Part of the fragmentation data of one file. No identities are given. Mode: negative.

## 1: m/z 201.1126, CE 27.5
71.049;4
87.044;100
139.112;9
201.113;11

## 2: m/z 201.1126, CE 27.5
71.049;3
87.044;100
139.112;9
201.113;20

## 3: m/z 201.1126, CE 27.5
57.033;3
71.049;4
87.044;100
139.112;10
201.113;21

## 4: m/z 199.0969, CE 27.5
57.033;24
59.013;8
79.054;5
85.028;100
86.036;43
95.049;5
97.065;6
111.080;8
118.026;10
119.086;60
137.096;32
155.107;64
181.086;4
199.097;17

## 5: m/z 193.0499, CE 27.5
108.021;5
109.029;4
131.049;9
134.036;6
147.044;5
174.031;22
175.039;100
176.043;7
191.034;6
193.050;61

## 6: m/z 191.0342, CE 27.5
85.028;11
87.008;9
111.008;16
121.028;100
122.032;5
147.044;7
191.035;8

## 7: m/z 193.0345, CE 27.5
59.013;63
71.013;62
72.992;100
73.028;27
85.028;54
89.023;21
95.012;12
101.023;31
103.002;22
113.023;73
134.036;19
149.060;25
175.039;48
178.026;25

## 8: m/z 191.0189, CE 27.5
57.033;8
59.012;11
67.018;5
71.012;7
73.028;4
85.028;100
87.007;51
93.033;24
109.028;6
111.008;68
111.044;7
127.039;15
173.045;6
191.019;7

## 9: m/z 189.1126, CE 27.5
57.033;28
71.013;14
73.028;53
83.049;91
85.028;54
87.044;58
95.049;12
97.065;35
101.060;45
113.060;14
145.086;19
153.091;25
161.023;60
189.112;100

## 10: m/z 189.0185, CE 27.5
117.033;9
161.023;58
162.027;4
189.019;100

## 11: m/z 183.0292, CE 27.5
67.017;1
71.012;1
83.012;1
111.008;8
123.008;1
124.016;4
127.003;2
136.987;5
139.003;7
140.011;12
151.003;1
168.005;18
169.009;1
183.029;100

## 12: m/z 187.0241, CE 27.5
81.033;5
99.044;43
115.039;8
125.023;100
126.027;5
143.034;11
144.029;3
187.024;13

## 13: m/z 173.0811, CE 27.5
59.013;38
67.018;20
71.013;7
73.028;20
83.049;9
85.065;9
93.033;100
99.044;6
111.044;16
111.080;5
131.070;38
137.023;8
145.029;69
146.034;7

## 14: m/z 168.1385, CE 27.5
58.028;100
125.023;8
168.138;8

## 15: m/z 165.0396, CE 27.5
59.012;7
71.012;5
72.992;4
73.028;3
75.007;13
87.007;100
99.008;11
101.023;3
105.018;73
147.029;4
165.040;29

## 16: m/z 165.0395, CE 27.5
59.012;8
71.013;7
72.992;5
75.007;27
87.007;100
99.008;11
101.023;3
105.018;72
117.018;3
147.029;7
165.040;51

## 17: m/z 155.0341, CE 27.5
67.018;7
71.012;5
75.007;9
83.013;5
83.049;8
93.033;28
95.013;100
96.959;30
111.007;5
111.044;6
114.055;10
127.002;6
140.010;7
155.034;42

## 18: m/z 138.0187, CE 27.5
69.984;2
108.020;68
109.024;4
138.019;100

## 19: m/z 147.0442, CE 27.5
59.012;30
65.013;99
65.997;44
71.012;35
75.007;20
79.029;19
105.045;36
106.040;58
118.040;19
119.049;37
120.019;42
120.055;20
121.039;27
147.044;100

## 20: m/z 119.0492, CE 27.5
50.002;2
59.012;1
65.013;5
65.997;5
68.013;2
77.013;2
79.029;1
91.029;4
91.054;1
92.013;3
92.024;1
93.008;2
93.033;4
119.049;100

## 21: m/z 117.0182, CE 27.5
73.028;100
74.032;3
99.008;9
117.018;13

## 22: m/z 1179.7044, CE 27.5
277.217;4
397.135;11
406.287;6
415.146;3
421.312;3
423.329;8
469.332;100
470.336;11
501.321;4
502.326;5
503.337;21
513.323;3

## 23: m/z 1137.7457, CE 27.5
487.343;100
488.346;13

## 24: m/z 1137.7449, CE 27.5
487.342;100
488.346;9

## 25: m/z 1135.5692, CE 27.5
125.023;42
137.023;34
146.036;15
165.018;20
167.034;11
255.233;15
271.134;21
313.144;12
967.528;19
997.538;12
1073.569;18
1117.558;100
1118.560;28
1135.569;74

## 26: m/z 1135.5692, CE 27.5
125.023;42
137.023;34
146.036;15
165.018;20
167.034;11
255.233;15
271.134;21
313.144;12
967.528;19
997.538;12
1073.569;18
1117.558;100
1118.560;28
1135.569;74

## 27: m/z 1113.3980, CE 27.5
94.029;16
120.081;11
122.060;18
152.071;43
279.114;19
444.193;8
489.191;14
585.234;8
617.261;26
627.245;8
645.256;53
659.271;12
677.282;100
678.286;11

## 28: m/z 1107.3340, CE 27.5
96.959;8
125.023;8
151.003;9
169.013;9
243.029;6
255.030;16
271.025;32
300.027;62
301.034;18
463.088;8
523.218;65
524.221;7
583.109;100
584.113;12

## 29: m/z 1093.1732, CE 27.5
125.023;4
151.003;10
169.013;6
178.998;5
243.030;4
255.030;11
271.024;20
300.027;51
300.999;5
301.034;39
463.090;12
477.067;8
615.099;100
616.102;12

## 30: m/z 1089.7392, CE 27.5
117.033;10
145.029;34
617.384;100
618.387;15

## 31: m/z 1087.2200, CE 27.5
107.013;6
121.028;6
151.003;29
163.003;4
178.998;15
245.045;3
255.030;6
271.025;5
300.027;10
301.035;100
302.039;6
477.067;45
478.070;4
609.146;7

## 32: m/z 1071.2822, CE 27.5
97.028;3
121.028;14
165.018;39
193.013;6
271.025;5
300.027;9
315.051;100
316.054;6
395.008;32

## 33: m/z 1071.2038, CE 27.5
222.032;7
250.027;9
253.050;3
278.022;14
279.029;6
307.025;15
324.027;90
325.035;57
326.039;5
487.088;100
488.092;10

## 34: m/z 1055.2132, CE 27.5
79.956;25
96.959;86
439.106;100
440.110;8

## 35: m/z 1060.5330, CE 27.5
79.956;44
80.964;58
84.871;46
191.054;49
229.258;51
293.211;100
301.000;64
309.203;60
356.843;52
457.174;72
471.348;55
802.953;58

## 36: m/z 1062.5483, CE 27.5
78.917;39
139.063;23
196.787;29
322.112;26
471.345;100
472.351;76
473.348;41
478.195;28
507.411;29
526.205;26
672.851;30
840.960;32

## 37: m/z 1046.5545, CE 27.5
93.878;84
116.928;97
121.029;94
291.196;87
295.228;100
311.893;84
327.913;84
394.429;100
844.837;99

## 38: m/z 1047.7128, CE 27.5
469.332;100
470.335;14

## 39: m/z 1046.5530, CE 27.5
90.053;42
96.959;99
191.055;42
246.883;32
249.071;33
471.349;100

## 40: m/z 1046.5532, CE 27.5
89.044;38
91.013;33
293.212;43
310.209;44
397.997;39
415.144;48
454.710;40
471.350;100

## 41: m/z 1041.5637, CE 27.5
89.023;11
101.023;11
113.023;6
195.139;9
209.117;9
245.191;9
275.202;7
289.181;39
293.212;100
294.215;6
307.191;40
397.135;33
415.146;15
981.545;5

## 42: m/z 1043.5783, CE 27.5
89.023;14
101.023;10
111.080;7
113.023;9
125.023;8
197.118;37
211.133;10
291.196;18
293.212;100
309.207;88
310.211;9
397.135;38
415.145;23
707.349;9

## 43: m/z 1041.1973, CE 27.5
121.028;11
165.018;33
193.013;5
271.025;5
300.027;9
315.051;100
316.054;6
395.007;34

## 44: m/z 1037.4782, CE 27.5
78.985;5
79.956;24
80.964;65
94.980;14
122.975;3
125.023;3
134.975;7
148.991;5
152.985;6
164.985;13
206.996;4
225.007;29
899.445;13
1037.478;100

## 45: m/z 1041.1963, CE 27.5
97.028;3
121.028;14
165.018;40
193.013;6
271.025;6
300.027;10
315.051;100
316.054;6
395.007;31

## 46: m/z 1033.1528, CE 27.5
125.023;8
169.013;9
299.992;18
300.999;100
302.002;7
415.032;3
585.052;95
586.055;12

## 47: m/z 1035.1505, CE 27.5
97.028;3
121.028;15
165.018;41
193.013;6
271.024;6
300.027;9
315.051;100
316.054;8
395.007;25

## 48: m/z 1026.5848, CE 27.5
87.989;50
137.965;54
213.847;62
303.372;58
309.207;100
395.325;54
555.067;50
732.583;59
1016.652;59

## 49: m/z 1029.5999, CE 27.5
89.023;8
101.023;7
113.023;4
195.138;18
275.202;5
277.217;11
293.212;86
294.214;5
295.228;100
296.231;8
397.135;28
415.146;18
571.436;5
691.350;6

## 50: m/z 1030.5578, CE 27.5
89.023;15
98.877;10
121.028;13
209.043;13
293.211;100
294.215;69
295.217;39
367.090;12
397.134;11
534.787;12
855.050;12

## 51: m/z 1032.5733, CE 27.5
153.922;41
209.117;86
293.212;100
294.215;69
295.226;57
539.242;52
764.787;52

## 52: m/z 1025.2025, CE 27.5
121.028;14
165.018;38
193.014;5
271.025;6
300.027;10
315.051;100
316.054;6
395.008;30

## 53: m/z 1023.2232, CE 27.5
79.956;8
96.959;100
439.106;64
440.110;5

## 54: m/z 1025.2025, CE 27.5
121.028;14
165.018;38
193.014;5
271.025;6
300.027;10
315.051;100
316.054;6
395.008;30

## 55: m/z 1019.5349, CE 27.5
71.013;14
116.927;16
197.118;23
291.195;18
293.212;96
309.207;88
343.251;11
397.134;46
415.147;24
471.347;48
472.350;18
689.338;16
707.346;15
1019.534;100

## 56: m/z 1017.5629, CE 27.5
71.012;21
85.028;10
89.023;17
96.959;11
101.023;17
116.927;14
171.102;24
209.118;38
211.133;10
291.196;56
293.212;45
327.217;100
397.135;45
415.146;21

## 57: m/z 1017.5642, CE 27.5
71.013;11
89.023;9
96.959;9
171.102;20
197.118;16
211.133;15
229.144;10
291.197;13
309.207;43
327.218;100
397.135;26
415.146;19
487.343;13
707.349;10

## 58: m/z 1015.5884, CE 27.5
71.013;14
89.023;10
96.959;6
97.065;6
101.023;9
171.102;11
193.123;7
225.149;13
293.212;65
309.207;6
341.233;100
342.237;8
397.135;26
415.146;18

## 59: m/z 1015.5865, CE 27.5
71.012;12
89.023;9
97.065;6
101.023;9
193.123;10
225.149;15
243.159;7
293.212;61
341.233;100
342.236;7
397.135;20
415.145;16
617.442;6
739.375;6

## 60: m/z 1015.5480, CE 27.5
71.013;29
89.023;22
96.959;29
101.023;29
111.080;12
113.023;14
209.118;11
245.191;11
289.181;30
291.196;100
293.212;10
307.191;28
397.135;20
415.146;10

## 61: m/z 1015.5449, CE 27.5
71.013;43
89.023;32
101.023;31
116.927;39
197.118;77
209.118;27
289.181;84
291.197;48
293.212;30
307.191;72
309.207;100
341.233;42
397.135;52
415.146;33

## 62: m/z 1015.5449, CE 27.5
71.013;43
89.023;32
101.023;31
116.927;39
197.118;77
209.118;27
289.181;84
291.197;48
293.212;30
307.191;72
309.207;100
341.233;42
397.135;52
415.146;33

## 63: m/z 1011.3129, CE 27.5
96.959;5
222.032;6
250.027;10
253.050;3
278.022;15
279.030;5
307.025;13
324.027;91
325.035;58
326.038;4
487.088;100
488.091;11

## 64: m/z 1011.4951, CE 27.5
83.013;16
125.023;77
137.023;67
146.036;21
164.011;18
165.018;44
167.034;24
271.134;33
313.145;19
843.453;21
949.496;17
993.485;100
994.488;27
1011.496;75

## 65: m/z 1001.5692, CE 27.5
71.012;40
89.023;29
101.023;30
116.927;25
197.118;22
209.118;50
277.217;23
291.196;47
293.212;100
295.228;68
309.207;51
311.223;30
397.135;55
415.146;27

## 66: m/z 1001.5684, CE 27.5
71.012;12
85.028;7
89.023;10
96.959;13
101.023;8
171.102;18
211.133;14
229.144;10
293.212;51
309.207;8
327.217;100
397.135;23
415.146;20
707.349;7

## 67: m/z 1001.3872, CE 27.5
71.013;19
125.023;19
134.060;34
169.013;24
279.113;25
300.028;32
301.034;18
463.088;34
747.288;50
779.314;100
780.319;17
969.362;83
970.368;17
1001.390;49

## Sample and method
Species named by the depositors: Carya illinoinensis
Acquired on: Q Exactive
Study: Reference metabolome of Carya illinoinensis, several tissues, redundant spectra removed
